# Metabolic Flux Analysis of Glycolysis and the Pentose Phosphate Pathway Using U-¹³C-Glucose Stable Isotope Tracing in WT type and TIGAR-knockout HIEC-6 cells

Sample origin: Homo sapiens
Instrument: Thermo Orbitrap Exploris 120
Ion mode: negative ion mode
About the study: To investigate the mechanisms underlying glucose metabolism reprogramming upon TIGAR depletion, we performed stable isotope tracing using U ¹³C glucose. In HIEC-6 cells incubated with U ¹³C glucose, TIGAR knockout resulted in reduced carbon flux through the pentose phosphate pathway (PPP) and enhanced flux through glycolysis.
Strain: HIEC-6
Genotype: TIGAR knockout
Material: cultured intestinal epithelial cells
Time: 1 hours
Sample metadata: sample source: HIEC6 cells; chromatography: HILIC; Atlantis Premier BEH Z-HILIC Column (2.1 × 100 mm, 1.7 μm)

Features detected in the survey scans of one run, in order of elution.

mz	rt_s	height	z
564.1705	270	2.4e5	-
981.2719	270	2.2e5	-
78.2786	270	1.7e5	-
243.9761	270	1.3e6	1
84.0455	270	1.1e6	-
348.0485	270	8.1e5	-
201.0710	270	7.9e5	1
347.0506	270	6.9e5	1
99.9496	270	4.5e5	-
985.3168	270	4.4e5	1
262.0006	270	4.3e5	-
164.9762	270	2.5e5	-
101.9338	270	2.3e5	-
671.1969	270	2.0e5	-
649.2151	271	1.8e6	1
101.0720	271	1.5e6	1
203.0866	271	1.4e6	-
395.1159	271	1.4e6	1
115.9207	271	1.2e6	-
244.9740	271	1.2e6	1
182.9867	271	9.7e5	-
494.1174	271	7.5e5	1
125.0357	271	7.2e5	-
899.2691	271	5.2e5	1
237.0915	271	4.8e5	-
82.0298	271	4.0e5	-
99.0564	271	3.2e5	-
661.1709	271	2.8e5	1
97.0407	271	1.8e5	-
202.0788	271	2.0e6	1
146.0589	271	1.3e6	1
563.1671	271	1.2e6	-
817.2663	271	9.7e5	1
645.1701	271	6.6e5	-
493.1198	271	4.7e5	-
295.1023	271	3.8e5	-
129.0556	271	1.9e5	-
707.1735	271	1.8e5	-
813.2212	271	4.3e5	1
335.0951	271	3.5e5	-
